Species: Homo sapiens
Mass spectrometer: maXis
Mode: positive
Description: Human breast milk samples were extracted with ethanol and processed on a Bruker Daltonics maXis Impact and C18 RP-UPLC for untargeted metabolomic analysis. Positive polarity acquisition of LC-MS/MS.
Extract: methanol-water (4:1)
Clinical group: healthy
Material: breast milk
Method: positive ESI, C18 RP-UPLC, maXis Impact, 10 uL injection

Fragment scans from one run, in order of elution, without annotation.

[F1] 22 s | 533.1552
161.0312 3, 173.0296 4, 182.0338 12, 191.0395 36, 200.0435 20, 209.0494 3
242.0501 3, 251.0603 2, 254.0568 3, 261.0284 6, 263.0597 23, 264.0648 3
272.0642 48, 279.0384 11, 281.0697 27, 302.0767 2, 321.0507 13, 332.0854 4
344.0860 12, 353.0914 40, 362.0969 100, 363.0621 3, 363.0990 7, 364.0864 2
381.0679 4

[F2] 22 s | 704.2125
145.0501 4, 163.0605 14, 272.0661 2, 325.1134 5, 353.0911 4, 362.0974 28
363.0986 3, 365.1056 100, 366.1089 6

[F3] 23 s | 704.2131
145.0489 4, 163.0604 13, 272.0652 3, 325.1140 5, 353.0917 5, 362.0973 29
363.1003 3, 365.1054 100, 366.1089 7

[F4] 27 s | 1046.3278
163.0604 4, 325.1139 7, 343.1228 4, 362.0957 100, 363.0993 8, 364.0911 4
365.1034 14, 533.1534 39, 533.6596 14, 534.1542 8

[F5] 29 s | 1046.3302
163.0602 5, 325.1114 6, 343.1238 5, 362.0966 100, 363.1010 5, 365.1066 16
533.1554 44, 533.6567 19, 534.1570 5

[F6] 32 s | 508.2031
104.0579 5, 104.1077 4, 108.0531 6, 120.0806 100, 120.1480 4, 121.0854 11
122.0906 4, 124.9921 4, 131.0481 3, 138.0563 4, 145.0495 9, 149.0624 9
163.0636 4, 164.9314 4, 166.0852 67, 166.1297 3, 167.0711 3, 167.0908 15
183.0334 3, 261.0333 8, 264.0662 3, 279.0388 5, 279.0598 6, 280.0367 3
290.0945 4, 365.1070 45, 425.0393 4

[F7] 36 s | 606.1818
127.0405 7, 191.0373 12, 192.0363 6, 247.0375 6, 248.0119 5, 249.0402 5
255.0582 5, 261.0284 10, 262.0939 5, 263.0580 15, 264.0663 50, 265.0806 5
267.1887 5, 272.0604 15, 273.0741 7, 276.0635 5, 281.0710 28, 282.0451 6
293.2016 6, 353.0893 12, 361.0804 5, 362.0979 100, 363.0933 10, 363.1271 6
364.0908 7, 365.1123 10, 380.9711 7, 394.9379 6, 416.0119 7, 426.1075 6
435.1321 8, 501.5621 6

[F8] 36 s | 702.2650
127.0409 3, 145.0486 10, 163.0601 33, 164.0627 2, 191.0403 2, 200.0448 3
263.0610 2, 272.0655 8, 279.0361 2, 281.0699 7, 325.1102 11, 332.0869 2
343.1229 4, 344.0876 2, 353.0917 18, 362.0958 100, 363.0992 8, 365.1066 21

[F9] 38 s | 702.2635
145.0495 14, 163.0601 31, 164.0603 2, 182.0315 3, 200.0443 2, 263.0670 2
272.0664 7, 281.0742 5, 321.0444 3, 325.1099 10, 343.1209 3, 344.0856 2
353.0900 20, 362.0961 100, 363.0981 12, 365.1043 27

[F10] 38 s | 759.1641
219.0149 5, 223.0235 5, 261.0284 33, 261.0897 5, 279.0420 53, 321.0486 88
323.0572 6, 325.0414 5, 351.0527 5, 355.9830 5, 362.0973 8, 366.1039 5
393.0796 8, 396.0434 7, 417.0486 22, 418.0410 5, 419.0473 16, 419.1030 8
432.0066 5, 435.0580 55, 436.0591 4, 437.0511 14, 458.0813 4, 483.1035 100
484.0984 18, 485.1079 10, 522.1762 4, 528.0538 5, 543.1104 5, 545.0860 5
603.1410 47, 604.1459 10, 635.7843 4

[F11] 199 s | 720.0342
87.0585 26, 129.1005 47, 175.1196 63, 183.1492 100, 242.1495 28, 254.1630 37
282.7020 29, 325.2045 26, 372.9291 25, 382.2575 34, 383.2594 25, 420.2220 33
495.3448 45, 500.2765 30, 515.0353 25, 537.0520 47, 550.0021 27, 570.2448 25
575.9184 31, 578.6735 29, 582.3473 32, 588.0359 31, 588.3508 45, 638.6630 25
683.4044 39, 692.4079 35, 692.7413 43, 693.0358 29, 693.7903 36, 706.7304 26
716.3404 31

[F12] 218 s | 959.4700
143.1188 3, 183.1489 16, 184.1526 3, 189.1234 7, 211.1455 24, 212.1467 5
252.1398 2, 286.1772 100, 287.1801 15, 288.1756 3, 385.2473 6, 730.3604 2
788.3732 3, 825.8769 2, 830.1267 2, 830.3840 3, 858.4133 3, 858.6616 2
858.9049 3, 859.1664 3, 859.4018 3, 887.9204 3

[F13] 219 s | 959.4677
86.0940 2, 144.1208 2, 183.1485 25, 184.1506 5, 185.1281 2, 185.1647 3
189.1230 7, 197.1332 3, 211.1445 26, 212.1476 4, 270.1454 2, 286.1767 100
287.1752 18, 288.1890 3, 337.1111 2, 385.2410 4, 577.2172 2, 686.4156 2
787.6083 3, 825.8788 3, 830.6338 2, 858.3999 6, 858.6401 4, 858.8970 7
887.6694 2

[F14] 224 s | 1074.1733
133.0644 6, 169.1312 7, 183.1516 15, 184.1480 5, 189.1205 5, 211.1427 24
212.1530 5, 271.1047 5, 284.1486 6, 286.1738 100, 287.1791 21, 373.2616 5
385.2392 13, 386.2478 7, 395.0131 6, 484.9103 6, 531.2036 6, 671.8922 6
767.8843 7, 775.3196 8, 871.5302 6, 896.0665 8, 896.7177 5, 901.9701 5
902.0654 6, 902.4053 11, 929.4000 6, 929.8134 9, 940.5933 7, 940.7477 6
945.7747 6, 946.4409 8, 978.7899 7, 978.9184 7, 979.1446 6, 979.7919 5

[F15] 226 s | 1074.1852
132.9843 6, 183.1500 29, 184.1479 9, 189.1266 13, 211.1466 36, 286.1775 100
287.1787 19, 301.1483 4, 365.1018 7, 385.2450 15, 458.1757 5, 471.2249 5
496.2526 5, 579.2962 4, 595.2542 5, 598.8161 5, 632.7877 4, 714.2785 5
751.0305 5, 774.6464 4, 775.8252 4, 785.4742 6, 840.3944 4, 846.0524 6
859.3858 4, 888.4036 6, 896.3945 6, 896.7363 4, 898.7232 4, 903.8875 5
932.3811 4, 966.8016 6, 979.7984 10, 983.8065 5, 989.4600 4, 991.4077 4

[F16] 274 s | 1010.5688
136.0775 22, 143.1179 30, 169.1331 100, 183.1504 37, 197.1284 52, 205.1186 89
211.1440 36, 230.1126 49, 268.1654 48, 280.1667 49, 281.1678 26, 282.1808 44
298.1772 42, 313.1870 23, 325.1900 85, 372.1490 23, 379.1701 26, 396.2236 55
415.2481 26, 426.2336 62, 509.3069 48, 510.3126 28, 566.3314 30, 572.3261 70
572.8268 41, 573.3276 26, 578.2723 32, 622.3956 40, 623.3946 27, 666.3487 24
729.4106 51, 735.4824 29, 792.4943 23, 862.4824 59, 863.4686 23, 933.5103 31

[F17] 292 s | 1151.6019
120.0814 22, 136.0825 16, 169.0959 26, 183.1501 35, 199.1412 13, 200.1365 15
211.1417 40, 226.1198 100, 244.1696 13, 245.1285 28, 268.1655 36, 282.1781 16
299.2110 13, 313.1918 17, 318.1468 20, 340.1626 32, 367.2308 33, 410.2386 58
425.2454 13, 437.2207 25, 453.2474 24, 454.2426 13, 465.2017 13, 473.2380 21
474.2509 15, 566.3264 35, 578.2938 34, 584.3092 18, 584.8199 16, 600.2742 13
622.3714 14, 685.3566 14, 889.5618 19, 890.5491 13, 1143.6403 17, 1144.6266 12

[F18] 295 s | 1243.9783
169.0965 38, 183.1480 48, 211.1456 54, 226.1183 83, 233.1267 33, 268.1648 66
318.1451 38, 324.2290 31, 340.1649 59, 344.1947 31, 367.2350 41, 408.1920 32
410.2407 100, 437.2174 41, 453.2464 62, 465.2143 38, 466.2150 27, 473.2344 39
480.3180 26, 566.3253 55, 578.2971 48, 584.3084 58, 584.8052 58, 678.3963 30
682.3712 46, 682.8603 35, 683.3717 44, 776.4634 46, 788.4344 34, 889.5473 50
890.5501 37, 1127.2051 43, 1127.5435 33, 1143.6271 28, 1167.6027 62, 1168.6057 29

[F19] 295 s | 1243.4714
169.0957 41, 183.1486 42, 211.1433 62, 226.1211 100, 233.1289 36, 244.1658 36
245.1276 35, 268.1622 38, 282.1847 43, 318.1451 46, 340.1650 46, 367.2329 41
410.2416 69, 438.2202 24, 453.2428 47, 465.2159 39, 473.2439 47, 550.3012 26
566.3282 42, 567.3284 32, 578.3306 27, 584.3072 49, 584.8118 31, 585.3058 26
677.3927 30, 682.8699 24, 699.3398 25, 776.4623 43, 788.4287 28, 889.5439 43
965.1052 28, 965.4517 33, 1035.8181 26, 1127.5277 31, 1167.6055 50, 1168.6196 26

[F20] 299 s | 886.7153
110.0696 14, 115.0879 24, 116.0914 15, 129.1018 25, 136.0748 28, 169.1366 22
183.1478 50, 198.1232 43, 200.1410 14, 211.1424 38, 212.1473 16, 217.1318 26
226.1185 100, 227.1007 17, 282.1766 20, 323.1669 33, 327.1685 15, 339.1945 17
340.1584 21, 340.1870 23, 341.1668 18, 354.1779 19, 359.2117 16, 367.2306 14
388.1598 15, 436.2529 29, 437.2478 15, 453.2407 15, 453.2618 18, 511.2847 21
527.3159 14, 578.2963 22, 596.3772 14, 604.3251 15, 624.3652 17, 697.3707 16

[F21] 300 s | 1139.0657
141.1013 18, 183.1495 30, 198.1221 15, 204.0844 43, 211.1430 31, 226.1156 100
245.1266 36, 268.1647 29, 280.1668 13, 318.1444 15, 323.1676 27, 341.1785 31
342.1841 18, 366.1360 13, 367.2351 25, 408.2605 25, 410.2412 20, 421.2793 16
436.2524 31, 437.2138 22, 437.2696 26, 453.2662 18, 470.2462 14, 480.3174 17
493.2668 13, 511.2815 22, 534.3703 15, 549.3393 19, 572.8256 16, 624.3631 24
744.4200 14, 762.4150 14, 788.4196 13, 905.4835 14, 959.5151 12, 1060.6221 18

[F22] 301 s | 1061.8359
110.0745 15, 129.1018 36, 169.1321 16, 183.1473 62, 198.1257 13, 205.1185 10
211.1442 49, 226.1175 100, 226.1545 19, 257.1249 19, 295.1750 17, 309.1610 13
323.1698 19, 324.1755 11, 327.1645 24, 342.1849 12, 354.1761 22, 356.1914 16
388.1655 12, 408.2629 11, 436.2539 21, 437.2577 18, 440.2480 13, 453.2421 19
470.2377 14, 507.2153 12, 552.3110 11, 553.3077 10, 598.2962 17, 606.3627 11
624.3677 21, 697.3760 12, 889.5286 12, 904.4964 11, 946.5211 19, 969.1501 10

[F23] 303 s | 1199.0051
101.0734 19, 183.1494 64, 211.1464 66, 217.1342 21, 226.1202 94, 227.1223 18
268.1700 18, 309.1553 18, 323.1752 19, 327.1692 29, 338.1771 17, 388.1616 17
422.2358 18, 436.2557 90, 437.2640 24, 440.2504 16, 452.2857 16, 469.2831 29
470.2428 27, 511.2848 22, 598.3016 59, 624.3686 18, 640.3705 31, 655.3730 17
687.3820 100, 687.8816 89, 688.3851 31, 721.4200 22, 744.4205 18, 753.4529 25
905.4837 17, 946.5469 29, 1016.0737 17, 1059.6157 31, 1060.6184 25, 1190.8970 17

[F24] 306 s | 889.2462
86.0962 11, 169.0964 14, 181.1005 11, 183.1492 38, 198.1225 24, 200.1386 15
211.1419 17, 215.1367 10, 217.1334 11, 226.1178 100, 226.1583 10, 227.1075 12
233.1286 21, 242.1528 15, 245.1270 17, 260.1077 11, 282.1834 9, 295.1880 12
298.2108 10, 308.1916 11, 309.1538 19, 323.1706 19, 342.1851 11, 354.1751 10
388.1684 13, 412.2538 10, 436.2653 9, 452.2823 10, 456.2689 11, 507.2572 9
511.2864 24, 578.3002 14, 583.8400 10, 598.3095 11, 624.3759 10, 640.3660 14

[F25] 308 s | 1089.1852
136.0740 13, 183.1484 60, 198.1245 16, 209.0930 11, 211.1432 51, 217.1352 13
226.1186 100, 226.1550 16, 227.1201 18, 245.1293 15, 257.1249 17, 268.1664 22
282.1812 11, 309.1573 13, 318.1469 20, 323.1751 21, 324.1725 12, 327.1677 20
339.2050 12, 340.1635 14, 388.1653 14, 408.2594 13, 410.2373 27, 436.2563 16
437.2128 15, 440.2502 15, 453.2416 19, 470.2386 12, 480.3068 11, 511.2885 15
533.3051 13, 566.3235 17, 578.3087 12, 624.3593 14, 697.3736 16, 862.4967 11

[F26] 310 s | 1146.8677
101.0726 15, 115.0880 15, 155.1186 26, 169.1335 26, 183.1483 52, 197.1335 19
203.1218 32, 211.1443 46, 217.1364 16, 226.1198 100, 226.1539 19, 227.1178 17
242.1475 17, 260.1047 19, 268.1669 24, 283.1399 15, 310.2139 19, 323.1748 22
327.1672 20, 354.1701 24, 410.2402 15, 436.2552 46, 440.2543 16, 507.2216 22
511.2873 20, 598.3100 22, 624.3809 21, 697.3753 19, 727.9130 16, 785.4367 16
862.4709 20, 946.5262 28, 1059.6108 15, 1143.6405 21, 1144.6376 15, 1144.6790 15

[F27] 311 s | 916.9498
110.0723 16, 169.1327 14, 183.1496 38, 198.1242 25, 211.1434 43, 217.1333 19
226.1195 100, 226.1531 13, 243.1475 11, 245.1315 13, 286.1400 17, 323.1708 33
325.1897 11, 327.1650 21, 339.2037 11, 354.1764 28, 396.2232 17, 436.2582 24
444.2387 12, 453.2478 13, 470.2452 12, 507.2223 24, 511.2872 22, 533.3113 12
565.3091 12, 583.8375 12, 584.3397 12, 598.3019 11, 624.3746 21, 631.3730 13
640.3762 35, 697.3684 14, 698.3768 11, 729.4061 12, 753.4418 19, 812.4423 11

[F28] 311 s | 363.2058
84.9634 3, 132.9232 3, 139.0113 4, 165.0325 3, 183.0684 8, 183.1166 4
187.0700 3, 201.0817 6, 207.0164 3, 217.0363 3, 219.0173 3, 219.0912 17
234.9362 2, 237.1009 100, 238.1049 9, 239.1005 4, 243.0867 4, 249.1052 3
255.1157 11, 270.8268 3, 314.9537 2

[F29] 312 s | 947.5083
101.0756 17, 115.0887 17, 129.1023 14, 136.0789 23, 169.1320 15, 183.1502 69
197.1296 14, 198.1236 34, 199.1081 18, 211.1435 50, 217.1357 23, 226.1173 100
226.1567 25, 227.1030 13, 233.1334 19, 243.1114 15, 245.1275 31, 268.1638 17
323.1788 26, 325.1866 20, 325.2270 22, 339.2021 23, 344.2014 15, 354.1801 36
408.2587 14, 436.2511 15, 452.2128 14, 453.2448 19, 467.2590 16, 480.3145 24
508.2192 14, 511.2870 17, 572.3372 15, 598.3124 14, 624.3726 16, 737.3836 15

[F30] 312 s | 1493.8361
157.0983 16, 183.1542 14, 185.0938 21, 211.1467 20, 226.1183 100, 227.1212 21
268.1304 42, 269.1300 15, 282.1798 19, 286.1392 29, 309.1568 21, 323.1707 20
323.2124 14, 327.1699 21, 356.1928 21, 371.2244 24, 381.2134 47, 399.2200 35
408.2566 28, 415.2564 18, 436.2514 85, 437.2594 30, 440.2516 15, 470.2466 14
511.2867 43, 572.8332 14, 598.2917 20, 624.3693 32, 625.3772 22, 697.3726 46
698.3798 19, 906.4544 15, 1017.9126 16, 1060.5745 14, 1143.6385 16, 1292.3710 17

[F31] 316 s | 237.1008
143.0461 5, 146.9957 9, 167.0233 13, 171.0136 5, 178.1201 6, 183.0693 10
193.9895 6, 201.0807 20, 210.8865 7, 219.0891 16, 237.1007 100

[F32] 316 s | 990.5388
84.0449 10, 183.1497 26, 198.1215 19, 211.1440 32, 212.1422 10, 226.1182 100
226.1568 18, 245.1278 13, 260.1067 11, 312.1951 9, 323.1702 25, 327.1673 11
339.1998 14, 340.1774 12, 354.1772 18, 422.2399 10, 436.2514 10, 453.2420 14
470.2393 11, 507.2213 14, 511.2906 21, 552.3120 14, 584.3330 10, 596.3792 10
598.2995 10, 624.3738 16, 632.3781 10, 640.3641 9, 640.8765 20, 697.3677 12
729.3981 14, 753.4388 13, 762.4368 9, 862.4745 9, 890.0221 11, 933.5153 9

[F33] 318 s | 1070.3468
86.0970 18, 101.0732 17, 115.0851 17, 169.1346 23, 183.1498 77, 198.1228 40
211.1451 50, 212.1009 21, 226.1174 100, 233.1275 16, 243.1527 16, 252.1107 23
260.0991 22, 280.1667 17, 294.1790 14, 339.2021 28, 354.1889 17, 382.2174 17
415.2555 16, 422.2411 16, 429.7443 16, 436.2570 41, 453.2461 19, 487.2690 30
511.2860 32, 550.3380 19, 598.3000 18, 599.3032 15, 624.3679 24, 640.3691 18
697.3592 20, 753.4398 21, 894.4904 15, 905.4856 18, 1016.3042 15, 1059.6257 22

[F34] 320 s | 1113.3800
169.0954 22, 169.1325 31, 183.1504 51, 197.1255 18, 198.1250 25, 205.1193 12
211.1454 46, 217.1456 15, 226.1191 100, 243.1456 13, 268.1620 41, 280.1647 14
282.1811 20, 323.1690 29, 324.2306 17, 327.1689 19, 339.2376 16, 351.1714 14
354.1829 21, 410.2436 34, 413.7358 13, 436.2572 42, 453.2504 19, 465.2121 15
470.2435 13, 487.2762 12, 511.2842 14, 566.3310 26, 579.2999 16, 624.3616 20
648.4391 15, 677.3992 13, 683.3659 19, 788.4373 14, 809.4561 12, 911.4948 21

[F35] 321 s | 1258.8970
183.1511 30, 198.1268 15, 211.1455 16, 226.1174 100, 228.1688 11, 268.1662 12
282.1774 27, 299.2046 16, 323.1684 11, 340.1566 15, 340.1968 12, 366.1345 11
367.2296 14, 436.2533 27, 453.2396 19, 480.3280 16, 481.3269 12, 515.7823 11
533.3157 11, 566.3429 12, 572.3306 12, 588.2794 12, 598.2952 13, 624.3691 18
678.3971 13, 784.9415 20, 800.4374 12, 849.4923 12, 911.4882 12, 912.5055 10
946.5404 11, 951.9427 11, 975.5764 11, 1059.6390 12, 1144.6384 13, 1145.6406 12

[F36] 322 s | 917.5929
101.0730 14, 110.0694 15, 169.0972 18, 181.0935 18, 183.1500 54, 185.0974 12
198.1239 34, 211.1449 53, 217.1341 21, 226.1195 100, 227.1210 20, 230.1160 13
233.1291 12, 246.1284 12, 249.1619 18, 268.1638 12, 309.1581 16, 323.1732 37
325.1860 20, 339.2022 32, 373.1960 13, 396.2192 12, 397.2279 14, 408.2632 13
436.2578 16, 453.2483 26, 470.2434 15, 507.2190 14, 533.3116 15, 598.3102 19
624.3737 28, 625.3698 14, 631.3748 14, 697.3784 13, 784.4540 15, 862.4775 14

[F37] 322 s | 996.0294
115.0879 14, 169.0975 15, 169.1335 44, 183.1463 29, 198.1223 25, 204.0837 13
207.1149 13, 211.1449 48, 212.1456 17, 226.1202 100, 227.0991 12, 227.1208 13
257.1210 12, 268.1320 21, 286.1499 16, 298.1761 14, 305.1608 23, 323.1754 18
327.1674 17, 340.1921 15, 354.1869 13, 436.2502 20, 453.2524 14, 470.2433 17
507.2393 13, 511.2884 17, 581.2810 15, 604.3311 13, 624.3677 15, 625.3786 19
677.4017 12, 691.3496 17, 697.3586 16, 712.3867 12, 893.4954 12, 922.4586 13

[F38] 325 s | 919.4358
111.0740 15, 120.0816 20, 129.1016 22, 169.1298 23, 183.1477 74, 198.1230 33
211.1431 49, 226.1171 100, 233.1309 19, 243.1393 14, 252.1015 13, 257.1194 14
268.1660 13, 296.1709 14, 323.1713 29, 327.1707 16, 334.1922 20, 339.2057 20
354.1757 40, 379.1717 14, 436.2501 17, 448.2317 20, 453.2527 15, 454.2480 24
474.2722 17, 550.3320 16, 566.3123 14, 624.3638 22, 631.3694 15, 640.3649 14
640.8802 16, 698.3643 16, 776.4570 14, 862.4648 19, 873.5519 14, 897.5171 14

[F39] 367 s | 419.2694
211.1016 11, 229.1104 19, 247.1222 50, 248.1246 4, 265.1314 100, 266.1361 5
283.1431 14, 419.2672 6

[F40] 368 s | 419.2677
211.0999 8, 229.1110 23, 247.1218 59, 248.1240 5, 249.1261 2, 265.1322 100
266.1369 13, 267.1283 2, 283.1417 15, 284.1460 3, 419.2707 3
